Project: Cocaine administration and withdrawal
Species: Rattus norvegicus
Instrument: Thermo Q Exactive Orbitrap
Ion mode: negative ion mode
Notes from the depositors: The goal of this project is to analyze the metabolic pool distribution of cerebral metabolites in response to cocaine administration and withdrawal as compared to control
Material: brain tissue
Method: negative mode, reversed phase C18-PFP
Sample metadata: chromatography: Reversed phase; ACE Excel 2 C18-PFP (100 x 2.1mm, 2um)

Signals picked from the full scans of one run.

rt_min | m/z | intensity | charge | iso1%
4.13 | 544.4 | 6.1e3 | 1 | 50
4.14 | 294.1 | 8.1e3 | - | -
4.14 | 655.5 | 6.8e3 | - | -
4.14 | 362.3 | 6.3e3 | - | -
4.15 | 197.1 | 7.4e3 | - | -
4.15 | 417.2 | 6.0e3 | - | -
4.16 | 410.3 | 3.3e4 | 1 | 31
4.17 | 127.1 | 6.9e3 | - | -
4.18 | 466.3 | 1.4e4 | 1 | 34
4.18 | 502.3 | 7.9e3 | - | -
4.18 | 589.4 | 6.4e3 | 1 | 44
4.19 | 791.3 | 1.1e4 | 1 | 75
4.19 | 314.2 | 6.8e3 | - | -
4.19 | 348.2 | 5.7e3 | - | -
4.20 | 535.3 | 5.8e3 | - | -
4.21 | 471.4 | 2.7e4 | 1 | 29
4.21 | 493.4 | 7.3e3 | 1 | 42
4.21 | 385.1 | 3.2e4 | 1 | 20
4.22 | 468.4 | 7.1e3 | - | -
4.22 | 654.3 | 6.0e3 | - | -
4.23 | 871.9 | 3.6e4 | - | -
4.23 | 653.7 | 1.2e4 | - | -
4.23 | 307.3 | 7.5e3 | - | -
4.23 | 206.9 | 6.4e3 | - | -
4.24 | 871.6 | 2.8e4 | - | -
4.25 | 720.1 | 7.0e3 | - | -
4.25 | 310.2 | 7.4e3 | - | -
4.25 | 603.6 | 6.0e3 | - | -
4.26 | 401.2 | 6.4e3 | - | -
4.27 | 413.3 | 1.1e4 | - | -
4.29 | 281.1 | 2.6e4 | 1 | 24
4.29 | 431.3 | 1.7e4 | 1 | 28
4.29 | 434.1 | 7.4e3 | - | -
4.29 | 388.3 | 5.9e3 | - | -
4.31 | 274.4 | 6.3e3 | - | -
4.32 | 347.3 | 1.3e4 | - | -
4.32 | 471.4 | 1.3e4 | - | -
4.32 | 952.7 | 7.4e3 | - | -
4.33 | 299.2 | 6.9e3 | - | -
4.33 | 487.3 | 1.3e4 | - | -
4.33 | 404.3 | 1.1e4 | - | -
4.34 | 314.0 | 1.2e4 | 1 | 36
4.34 | 914.6 | 9.7e3 | - | -
4.35 | 423.3 | 2.5e4 | 1 | 38
4.35 | 445.3 | 1.3e4 | - | -
4.35 | 397.3 | 1.1e4 | 1 | 25
4.35 | 414.3 | 1.1e4 | - | -
4.35 | 183.1 | 7.0e3 | - | -
4.35 | 467.3 | 7.0e3 | - | -
4.35 | 211.1 | 6.4e3 | - | -
4.36 | 227.2 | 1.3e4 | - | -
4.36 | 326.2 | 6.0e3 | - | -
4.36 | 477.3 | 5.7e3 | - | -
4.36 | 745.1 | 1.4e4 | 1 | 19
4.37 | 226.1 | 1.8e4 | - | -
4.37 | 410.3 | 1.5e4 | 1 | 30
4.37 | 252.1 | 9.1e3 | - | -
4.37 | 329.3 | 5.9e3 | - | -
4.38 | 242.2 | 1.5e4 | - | -
4.38 | 351.3 | 1.2e4 | - | -
4.38 | 360.1 | 6.3e3 | - | -
4.38 | 342.1 | 5.7e3 | - | -
4.39 | 229.0 | 1.7e4 | - | -
4.40 | 142.1 | 3.5e4 | - | -
4.40 | 307.2 | 3.1e4 | 1 | 20
4.40 | 391.0 | 1.3e4 | 1 | 36
4.40 | 413.2 | 1.1e4 | - | -
4.40 | 206.1 | 1.0e4 | - | -
4.40 | 497.1 | 6.5e3 | 1 | 45
4.41 | 331.2 | 3.5e4 | 1 | 23
4.41 | 306.5 | 6.2e3 | - | -
4.42 | 346.0 | 1.7e4 | 1 | 31
4.43 | 297.2 | 1.3e4 | - | -
4.43 | 875.5 | 6.1e3 | - | -
4.43 | 984.2 | 5.8e3 | - | -
4.45 | 971.1 | 8.7e3 | - | -
4.45 | 809.0 | 7.8e3 | - | -
4.46 | 493.3 | 3.6e4 | 1 | 26
4.46 | 235.3 | 3.1e4 | - | -
4.46 | 304.2 | 1.6e4 | 1 | 22
4.46 | 187.1 | 9.3e3 | - | -
4.46 | 466.3 | 9.2e3 | - | -
4.46 | 515.3 | 8.2e3 | - | -
4.46 | 599.0 | 7.8e3 | - | -
4.46 | 558.9 | 7.5e3 | - | -
4.46 | 154.1 | 6.2e3 | - | -
4.47 | 239.1 | 9.1e3 | - | -
4.47 | 970.7 | 6.9e3 | 1 | 28
4.47 | 338.3 | 6.4e3 | - | -
4.48 | 354.1 | 6.5e3 | - | -
4.49 | 944.8 | 1.2e4 | 1 | 35
4.49 | 965.5 | 7.8e3 | - | -
4.49 | 356.8 | 6.6e3 | - | -
4.49 | 967.2 | 6.5e3 | - | -
4.50 | 447.3 | 6.2e3 | 1 | 47
4.51 | 955.8 | 6.0e3 | - | -
4.51 | 515.3 | 3.3e4 | 1 | 28
4.51 | 528.3 | 1.5e4 | 1 | 48
4.51 | 704.7 | 9.3e3 | - | -
4.51 | 908.3 | 7.9e3 | 1 | 82
